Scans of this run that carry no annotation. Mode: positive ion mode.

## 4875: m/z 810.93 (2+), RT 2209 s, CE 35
Mz: [666.05, 680.04, 680.88, 722.61, 736.38, 737.11, 787.89, 788.57, 1164.54, 1165.64]
RelativeIntensity: [286, 982, 144, 207, 999, 926, 142, 159, 316, 212]

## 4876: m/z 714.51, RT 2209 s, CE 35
Mz: [573.52, 574.50, 600.54, 601.57]
RelativeIntensity: [999, 353, 49, 34]

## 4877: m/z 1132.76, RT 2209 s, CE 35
Mz: [665.60, 1043.24, 1043.91, 1101.46, 1102.60]
RelativeIntensity: [24, 69, 23, 999, 63]

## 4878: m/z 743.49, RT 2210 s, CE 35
Mz: [335.42, 571.51, 572.26, 599.51, 600.60, 629.51, 656.27, 693.98, 723.82, 725.72]
RelativeIntensity: [155, 999, 153, 309, 229, 217, 163, 321, 184, 207]

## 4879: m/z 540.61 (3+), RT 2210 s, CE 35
Mz: [491.40, 497.98, 509.89, 525.54, 526.37, 626.37, 679.83, 680.52, 736.66, 737.58]
RelativeIntensity: [133, 63, 116, 31, 27, 30, 24, 47, 999, 185]

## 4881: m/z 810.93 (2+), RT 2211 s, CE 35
Mz: [666.17, 680.08, 680.98, 722.59, 736.66, 737.56, 787.88, 1164.56, 1165.57, 1221.68]
RelativeIntensity: [186, 596, 128, 163, 999, 173, 100, 181, 101, 102]

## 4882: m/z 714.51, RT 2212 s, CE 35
Mz: [573.49, 574.51, 600.68, 601.57]
RelativeIntensity: [999, 412, 65, 23]

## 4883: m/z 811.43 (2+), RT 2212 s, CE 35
Mz: [665.81, 680.06, 681.05, 722.44, 736.65, 737.60, 788.12, 1065.50, 1164.62, 1165.52]
RelativeIntensity: [123, 527, 134, 92, 999, 205, 182, 103, 229, 98]

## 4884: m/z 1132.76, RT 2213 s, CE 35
Mz: [664.96, 892.46, 1043.73, 1101.49, 1102.62]
RelativeIntensity: [21, 22, 28, 999, 28]

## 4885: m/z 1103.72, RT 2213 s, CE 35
Mz: [485.42, 486.44, 647.36, 665.38, 666.37, 892.50, 1043.43, 1044.47, 1083.62, 1084.57]
RelativeIntensity: [167, 99, 180, 999, 402, 113, 288, 166, 199, 114]

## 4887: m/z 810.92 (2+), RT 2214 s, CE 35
Mz: [665.89, 666.62, 680.11, 681.08, 722.46, 723.29, 736.65, 737.55, 788.17, 1164.64]
RelativeIntensity: [131, 129, 584, 119, 93, 107, 999, 190, 200, 187]

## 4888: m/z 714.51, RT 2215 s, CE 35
Mz: [573.50, 574.60, 600.67, 601.52]
RelativeIntensity: [999, 401, 44, 20]

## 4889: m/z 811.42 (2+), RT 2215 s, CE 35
Mz: [666.10, 680.12, 680.96, 722.59, 736.59, 737.63, 788.30, 793.52, 1164.55, 1165.60]
RelativeIntensity: [179, 609, 107, 148, 999, 187, 187, 91, 170, 104]

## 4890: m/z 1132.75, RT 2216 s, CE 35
Mz: [1043.56, 1101.43, 1102.49]
RelativeIntensity: [37, 999, 52]

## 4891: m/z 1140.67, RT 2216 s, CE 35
Mz: [1010.61, 1053.27, 1081.61, 1082.71, 1083.72, 1084.64, 1121.66, 1122.70, 1123.81, 1124.61]
RelativeIntensity: [31, 26, 999, 610, 187, 65, 336, 208, 70, 26]

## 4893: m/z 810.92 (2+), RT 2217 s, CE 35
Mz: [666.22, 679.84, 680.58, 722.72, 736.36, 736.99, 737.64, 788.13, 1164.58, 1165.59]
RelativeIntensity: [286, 520, 528, 276, 999, 660, 283, 324, 270, 201]

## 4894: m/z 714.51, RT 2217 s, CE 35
Mz: [573.49, 574.49, 600.50, 601.52]
RelativeIntensity: [999, 391, 28, 25]

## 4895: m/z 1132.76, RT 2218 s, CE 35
Mz: [665.54, 1043.28, 1101.41, 1102.47]
RelativeIntensity: [34, 48, 999, 61]

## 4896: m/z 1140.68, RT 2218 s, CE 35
Mz: [1010.53, 1081.62, 1082.66, 1083.66, 1084.69, 1111.77, 1121.56, 1122.67, 1123.72, 1124.70]
RelativeIntensity: [36, 999, 533, 199, 52, 28, 448, 236, 100, 42]

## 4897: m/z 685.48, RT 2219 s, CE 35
Mz: [317.31, 573.45, 574.39, 588.64, 649.10]
RelativeIntensity: [103, 999, 95, 24, 24]

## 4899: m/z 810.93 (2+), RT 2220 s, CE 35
Mz: [666.13, 679.86, 680.58, 722.70, 736.60, 737.59, 788.13, 1164.56, 1165.55, 1221.60]
RelativeIntensity: [144, 391, 290, 173, 999, 168, 160, 174, 108, 75]

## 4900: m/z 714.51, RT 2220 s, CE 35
Mz: [573.50, 574.47, 600.55, 601.54]
RelativeIntensity: [999, 344, 41, 44]

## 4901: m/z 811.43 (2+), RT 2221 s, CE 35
Mz: [666.11, 680.10, 680.92, 722.74, 736.65, 737.59, 788.64, 1065.70, 1164.53, 1165.55]
RelativeIntensity: [156, 542, 107, 146, 999, 192, 80, 94, 167, 110]

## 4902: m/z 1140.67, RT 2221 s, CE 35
Mz: [1010.74, 1053.76, 1081.65, 1082.66, 1083.68, 1084.62, 1111.59, 1121.68, 1122.68, 1123.75]
RelativeIntensity: [44, 44, 999, 617, 189, 50, 21, 356, 238, 81]

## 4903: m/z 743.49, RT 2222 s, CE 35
Mz: [306.49, 335.31, 571.50, 598.75, 599.64, 600.84, 607.37, 630.41, 693.96, 724.78]
RelativeIntensity: [78, 147, 999, 136, 256, 158, 117, 161, 224, 100]

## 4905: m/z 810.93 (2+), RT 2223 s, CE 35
Mz: [665.96, 666.81, 680.12, 681.12, 722.60, 736.40, 737.16, 788.66, 1164.65, 1165.53]
RelativeIntensity: [173, 139, 960, 175, 244, 836, 999, 140, 245, 174]

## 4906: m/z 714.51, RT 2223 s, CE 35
Mz: [573.46, 574.58, 600.57, 601.55]
RelativeIntensity: [999, 347, 33, 24]

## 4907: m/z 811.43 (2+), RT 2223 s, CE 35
Mz: [666.13, 679.81, 680.42, 681.11, 736.68, 737.59, 788.13, 793.25, 1164.62, 1165.64]
RelativeIntensity: [159, 262, 255, 116, 999, 218, 175, 90, 178, 116]

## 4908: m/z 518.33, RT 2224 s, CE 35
Mz: [184.06, 185.14, 500.35, 501.36]
RelativeIntensity: [999, 44, 457, 118]

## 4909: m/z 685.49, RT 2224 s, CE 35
Mz: [317.35, 428.13, 429.13, 471.38, 573.46, 574.51, 668.49]
RelativeIntensity: [81, 23, 21, 26, 999, 56, 23]

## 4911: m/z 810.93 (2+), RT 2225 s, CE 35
Mz: [666.07, 680.13, 681.08, 722.73, 736.61, 737.57, 788.12, 1164.58, 1165.57, 1221.62]
RelativeIntensity: [188, 613, 108, 182, 999, 206, 186, 214, 119, 93]

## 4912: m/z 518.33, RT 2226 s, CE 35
Mz: [184.16, 185.19, 500.36, 501.47]
RelativeIntensity: [999, 55, 507, 107]

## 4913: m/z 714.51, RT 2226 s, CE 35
Mz: [573.49, 574.56, 600.49, 601.52]
RelativeIntensity: [999, 295, 47, 40]

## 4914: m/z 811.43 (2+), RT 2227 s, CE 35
Mz: [666.15, 680.09, 681.24, 722.65, 736.45, 737.11, 788.14, 1065.55, 1164.63, 1165.55]
RelativeIntensity: [295, 999, 164, 231, 988, 909, 284, 162, 268, 228]

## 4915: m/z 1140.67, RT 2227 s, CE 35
Mz: [1010.63, 1054.57, 1080.99, 1081.66, 1082.65, 1083.72, 1111.58, 1121.68, 1122.61, 1123.65]
RelativeIntensity: [42, 41, 57, 999, 596, 209, 39, 343, 242, 62]

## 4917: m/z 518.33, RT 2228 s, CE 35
Mz: [184.07, 185.08, 500.40, 501.38]
RelativeIntensity: [999, 39, 499, 122]

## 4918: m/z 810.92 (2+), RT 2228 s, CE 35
Mz: [666.07, 679.82, 680.57, 723.18, 736.63, 737.58, 788.16, 1164.58, 1165.56, 1221.58]
RelativeIntensity: [151, 371, 348, 108, 999, 279, 139, 175, 118, 92]

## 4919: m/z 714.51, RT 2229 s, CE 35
Mz: [573.49, 574.59, 600.63, 601.46]
RelativeIntensity: [999, 323, 51, 42]

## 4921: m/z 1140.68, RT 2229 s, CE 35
Mz: [879.46, 1010.55, 1011.65, 1081.60, 1082.69, 1083.71, 1084.78, 1121.60, 1122.72, 1123.82]
RelativeIntensity: [28, 51, 36, 999, 559, 153, 72, 331, 246, 34]

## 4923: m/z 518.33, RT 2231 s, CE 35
Mz: [184.13, 185.18, 500.38, 501.46]
RelativeIntensity: [999, 35, 473, 134]

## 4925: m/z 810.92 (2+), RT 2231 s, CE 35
Mz: [666.11, 679.84, 680.56, 722.48, 723.22, 736.64, 737.54, 788.12, 1164.61, 1165.65]
RelativeIntensity: [161, 388, 275, 104, 122, 999, 167, 140, 197, 122]

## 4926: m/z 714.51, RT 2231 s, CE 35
Mz: [573.46, 574.55, 600.51, 601.59]
RelativeIntensity: [999, 385, 52, 37]

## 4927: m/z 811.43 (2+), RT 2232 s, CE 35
Mz: [666.10, 680.04, 681.08, 736.62, 737.61, 787.95, 788.62, 1065.49, 1164.61, 1165.63]
RelativeIntensity: [196, 601, 134, 999, 262, 110, 104, 94, 168, 133]

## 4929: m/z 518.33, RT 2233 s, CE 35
Mz: [184.19, 185.17, 500.42, 501.36]
RelativeIntensity: [999, 43, 455, 108]

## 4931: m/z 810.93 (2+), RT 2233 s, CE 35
Mz: [665.82, 666.61, 680.15, 681.11, 722.60, 736.64, 737.55, 788.20, 1164.56, 1165.47]
RelativeIntensity: [112, 125, 664, 117, 151, 999, 196, 191, 187, 108]

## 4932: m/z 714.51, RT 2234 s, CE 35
Mz: [573.45, 574.58, 600.44, 601.61]
RelativeIntensity: [999, 366, 40, 52]

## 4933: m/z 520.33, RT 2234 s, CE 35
Mz: [184.06, 185.11, 500.39, 501.36, 502.33]
RelativeIntensity: [999, 74, 514, 150, 21]

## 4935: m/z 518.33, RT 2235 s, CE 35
Mz: [184.09, 185.10, 500.37, 501.50]
RelativeIntensity: [999, 53, 494, 131]

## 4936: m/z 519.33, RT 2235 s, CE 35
Mz: [184.07, 185.19, 500.37, 501.39]
RelativeIntensity: [999, 63, 482, 122]

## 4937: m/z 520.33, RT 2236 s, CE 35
Mz: [184.13, 185.09, 500.43, 501.41, 502.40]
RelativeIntensity: [999, 72, 514, 164, 31]

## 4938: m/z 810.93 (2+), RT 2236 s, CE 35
Mz: [666.08, 679.83, 680.65, 722.66, 736.67, 737.47, 787.82, 788.57, 1164.59, 1165.62]
RelativeIntensity: [196, 265, 340, 163, 999, 175, 120, 101, 224, 120]

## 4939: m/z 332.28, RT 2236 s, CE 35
Mz: [121.17, 135.21, 191.08, 297.16]
RelativeIntensity: [23, 99, 999, 956]

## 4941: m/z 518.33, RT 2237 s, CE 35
Mz: [184.11, 185.16, 500.38, 501.46]
RelativeIntensity: [999, 46, 500, 123]

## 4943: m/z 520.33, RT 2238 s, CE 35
Mz: [184.11, 185.07, 500.35, 501.42, 502.51]
RelativeIntensity: [999, 63, 539, 179, 25]

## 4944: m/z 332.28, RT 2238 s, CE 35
Mz: [135.07, 191.08, 297.17]
RelativeIntensity: [88, 999, 971]

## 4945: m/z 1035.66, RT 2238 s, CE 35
Mz: [500.50, 501.50, 518.33, 519.39, 532.42, 701.37, 810.96]
RelativeIntensity: [410, 73, 999, 230, 53, 145, 47]

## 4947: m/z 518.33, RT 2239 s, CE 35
Mz: [184.11, 185.22, 500.39, 501.43]
RelativeIntensity: [999, 50, 440, 113]

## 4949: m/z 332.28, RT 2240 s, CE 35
Mz: [135.14, 191.09, 297.21]
RelativeIntensity: [88, 999, 995]

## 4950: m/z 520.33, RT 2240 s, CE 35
Mz: [184.08, 185.07, 500.38, 501.37, 502.48]
RelativeIntensity: [999, 93, 496, 192, 29]

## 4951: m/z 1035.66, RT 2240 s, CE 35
Mz: [500.44, 501.44, 518.34, 519.29, 532.14, 642.44, 701.29]
RelativeIntensity: [442, 122, 999, 159, 70, 21, 74]

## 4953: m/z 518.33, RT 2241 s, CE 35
Mz: [184.08, 185.09, 500.38, 501.42]
RelativeIntensity: [999, 27, 461, 102]

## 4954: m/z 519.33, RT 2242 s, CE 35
Mz: [184.07, 185.16, 500.38, 501.40]
RelativeIntensity: [999, 48, 512, 110]

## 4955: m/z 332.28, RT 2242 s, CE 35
Mz: [135.11, 191.08, 297.17]
RelativeIntensity: [92, 976, 999]

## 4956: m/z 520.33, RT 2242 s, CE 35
Mz: [184.12, 185.14, 500.40, 501.39, 502.40]
RelativeIntensity: [999, 62, 554, 161, 25]

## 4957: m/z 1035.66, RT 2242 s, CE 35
Mz: [500.46, 501.47, 518.32, 519.45, 532.20, 591.02, 701.30, 702.47, 811.01, 811.66]
RelativeIntensity: [613, 157, 999, 198, 97, 48, 76, 43, 34, 95]

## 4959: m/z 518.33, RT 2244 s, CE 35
Mz: [184.11, 185.15, 500.38, 501.40]
RelativeIntensity: [999, 48, 459, 105]

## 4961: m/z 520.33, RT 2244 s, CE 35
Mz: [184.08, 185.07, 500.34, 501.37, 502.40]
RelativeIntensity: [999, 67, 529, 166, 22]

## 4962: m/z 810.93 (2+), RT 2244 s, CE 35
Mz: [666.11, 680.10, 680.97, 722.66, 736.45, 737.13, 788.19, 1164.57, 1165.60, 1221.63]
RelativeIntensity: [202, 999, 124, 221, 896, 779, 246, 257, 162, 120]

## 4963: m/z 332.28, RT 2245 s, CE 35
Mz: [135.16, 149.18, 191.08, 297.17]
RelativeIntensity: [82, 21, 999, 985]

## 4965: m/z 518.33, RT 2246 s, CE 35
Mz: [184.08, 185.15, 500.37, 501.34]
RelativeIntensity: [999, 45, 506, 98]

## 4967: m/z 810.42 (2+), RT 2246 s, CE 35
Mz: [666.18, 679.85, 680.55, 722.67, 736.35, 737.11, 788.17, 1065.52, 1164.66, 1165.57]
RelativeIntensity: [229, 576, 506, 260, 891, 999, 271, 151, 261, 194]

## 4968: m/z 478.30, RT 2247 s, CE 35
Mz: [337.33, 338.32, 460.32]
RelativeIntensity: [999, 152, 27]

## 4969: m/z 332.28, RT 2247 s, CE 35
Mz: [135.20, 191.15, 297.27]
RelativeIntensity: [76, 967, 999]

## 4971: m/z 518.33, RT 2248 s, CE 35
Mz: [184.10, 185.07, 500.35, 501.38]
RelativeIntensity: [999, 43, 514, 111]

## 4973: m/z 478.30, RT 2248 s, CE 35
Mz: [337.36, 338.33, 460.23]
RelativeIntensity: [999, 155, 31]

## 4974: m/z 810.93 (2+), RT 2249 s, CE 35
Mz: [666.56, 679.77, 680.50, 722.59, 736.35, 737.13, 788.19, 1164.60, 1165.59, 1221.59]
RelativeIntensity: [164, 453, 525, 270, 797, 999, 224, 330, 190, 146]

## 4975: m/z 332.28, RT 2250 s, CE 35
Mz: [135.18, 191.17, 297.20]
RelativeIntensity: [96, 996, 999]

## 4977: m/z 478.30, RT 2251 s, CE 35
Mz: [337.32, 338.39, 460.20]
RelativeIntensity: [999, 169, 38]

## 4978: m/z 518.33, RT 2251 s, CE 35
Mz: [184.04, 185.16, 500.36, 501.40]
RelativeIntensity: [999, 42, 425, 129]

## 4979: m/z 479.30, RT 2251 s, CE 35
Mz: [337.36, 338.36, 460.22]
RelativeIntensity: [999, 218, 39]

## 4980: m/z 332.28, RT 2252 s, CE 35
Mz: [135.24, 191.06, 297.20]
RelativeIntensity: [97, 984, 999]

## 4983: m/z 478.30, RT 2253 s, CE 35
Mz: [337.37, 338.43, 460.18]
RelativeIntensity: [999, 139, 33]

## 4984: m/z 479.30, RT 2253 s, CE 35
Mz: [337.31, 338.29, 339.39, 460.24]
RelativeIntensity: [999, 220, 23, 37]

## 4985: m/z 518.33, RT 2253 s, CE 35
Mz: [184.09, 185.14, 500.34, 501.49]
RelativeIntensity: [999, 45, 478, 105]

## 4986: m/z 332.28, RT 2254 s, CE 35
Mz: [135.22, 191.09, 297.19]
RelativeIntensity: [94, 995, 999]

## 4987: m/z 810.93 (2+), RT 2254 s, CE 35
Mz: [666.63, 680.13, 681.06, 723.08, 736.60, 737.60, 788.21, 1164.60, 1165.57, 1221.63]
RelativeIntensity: [109, 615, 119, 97, 999, 198, 164, 199, 153, 88]

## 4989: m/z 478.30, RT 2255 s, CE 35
Mz: [337.35, 338.34, 460.21]
RelativeIntensity: [999, 154, 30]

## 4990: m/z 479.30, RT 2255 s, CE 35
Mz: [337.31, 338.30, 460.29]
RelativeIntensity: [999, 232, 42]

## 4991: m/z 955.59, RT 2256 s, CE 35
Mz: [337.29, 338.39, 478.19, 479.31]
RelativeIntensity: [667, 77, 999, 107]

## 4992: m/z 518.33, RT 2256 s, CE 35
Mz: [184.07, 185.09, 500.36, 501.49]
RelativeIntensity: [999, 50, 480, 104]

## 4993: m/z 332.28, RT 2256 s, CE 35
Mz: [121.18, 135.21, 191.17, 297.24]
RelativeIntensity: [24, 86, 999, 932]

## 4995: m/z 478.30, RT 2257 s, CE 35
Mz: [337.36, 338.34, 460.21]
RelativeIntensity: [999, 165, 30]

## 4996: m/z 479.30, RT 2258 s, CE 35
Mz: [337.32, 338.30, 339.39, 460.23]
RelativeIntensity: [999, 228, 23, 40]

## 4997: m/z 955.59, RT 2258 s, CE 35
Mz: [337.31, 338.38, 478.20, 479.26]
RelativeIntensity: [722, 70, 999, 76]

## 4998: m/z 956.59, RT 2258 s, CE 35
Mz: [337.32, 338.40, 478.15, 479.22]
RelativeIntensity: [648, 131, 999, 192]

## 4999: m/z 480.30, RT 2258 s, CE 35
Mz: [337.33, 338.30, 339.31, 460.28, 461.29]
RelativeIntensity: [999, 664, 76, 39, 32]

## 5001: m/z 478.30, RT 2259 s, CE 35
Mz: [337.37, 338.32, 460.24]
RelativeIntensity: [999, 179, 27]

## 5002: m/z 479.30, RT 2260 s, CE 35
Mz: [337.32, 338.33, 339.43, 460.26]
RelativeIntensity: [999, 230, 28, 40]

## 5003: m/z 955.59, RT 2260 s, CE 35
Mz: [337.31, 338.44, 478.15, 479.18]
RelativeIntensity: [661, 43, 999, 64]

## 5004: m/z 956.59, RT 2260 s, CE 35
Mz: [337.37, 338.40, 478.16, 479.19]
RelativeIntensity: [614, 104, 999, 155]

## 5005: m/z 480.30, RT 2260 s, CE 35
Mz: [337.40, 338.31, 339.31, 460.29]
RelativeIntensity: [999, 436, 52, 45]

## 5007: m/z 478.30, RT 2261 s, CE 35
Mz: [337.36, 338.32, 460.19]
RelativeIntensity: [999, 142, 32]

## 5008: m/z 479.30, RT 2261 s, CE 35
Mz: [337.34, 338.32, 339.40, 460.31]
RelativeIntensity: [999, 255, 23, 37]

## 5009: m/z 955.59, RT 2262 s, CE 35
Mz: [337.34, 338.37, 478.19, 479.22]
RelativeIntensity: [750, 85, 999, 112]

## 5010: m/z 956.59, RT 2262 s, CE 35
Mz: [337.34, 338.46, 478.13, 479.14]
RelativeIntensity: [600, 113, 999, 214]

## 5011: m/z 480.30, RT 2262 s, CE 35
Mz: [337.38, 338.31, 339.34, 460.22]
RelativeIntensity: [999, 342, 47, 45]

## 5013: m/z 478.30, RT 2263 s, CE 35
Mz: [337.30, 338.36, 460.26]
RelativeIntensity: [999, 154, 32]

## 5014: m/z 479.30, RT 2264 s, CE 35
Mz: [337.37, 338.34, 339.44, 460.24]
RelativeIntensity: [999, 197, 21, 46]

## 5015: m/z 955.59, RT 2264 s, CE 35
Mz: [337.35, 338.45, 478.17, 479.27]
RelativeIntensity: [773, 97, 999, 125]

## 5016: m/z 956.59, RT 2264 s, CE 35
Mz: [337.32, 338.33, 478.18, 479.15, 479.95]
RelativeIntensity: [611, 108, 999, 223, 23]

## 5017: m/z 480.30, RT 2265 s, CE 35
Mz: [337.39, 338.32, 339.38, 460.27]
RelativeIntensity: [999, 519, 70, 42]

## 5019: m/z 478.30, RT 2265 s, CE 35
Mz: [337.34, 338.36, 460.20]
RelativeIntensity: [999, 184, 30]

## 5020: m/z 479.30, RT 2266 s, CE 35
Mz: [337.32, 338.29, 339.33, 460.17]
RelativeIntensity: [999, 200, 23, 37]

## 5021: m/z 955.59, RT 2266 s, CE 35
Mz: [337.30, 338.36, 460.24, 478.18, 479.25]
RelativeIntensity: [843, 58, 21, 999, 106]

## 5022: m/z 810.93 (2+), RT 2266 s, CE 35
Mz: [665.83, 666.54, 680.14, 681.05, 722.70, 736.65, 737.64, 788.17, 1164.57, 1165.63]
RelativeIntensity: [109, 162, 583, 109, 150, 999, 190, 150, 180, 126]

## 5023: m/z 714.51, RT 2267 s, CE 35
Mz: [573.46, 574.53, 600.52, 601.50]
RelativeIntensity: [999, 414, 40, 53]

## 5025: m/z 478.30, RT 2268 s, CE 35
Mz: [337.32, 338.31, 460.27]
RelativeIntensity: [999, 169, 38]

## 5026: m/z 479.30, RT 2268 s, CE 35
Mz: [337.39, 338.36, 460.24]
RelativeIntensity: [999, 224, 36]

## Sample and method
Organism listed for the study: Solanum melongena
Acquired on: LTQ-FT (Thermo Fisher Scientific)
Sample: organism: Solanum melongena; tissue: flesh of fruit; cultivar: Senryounigou
Project: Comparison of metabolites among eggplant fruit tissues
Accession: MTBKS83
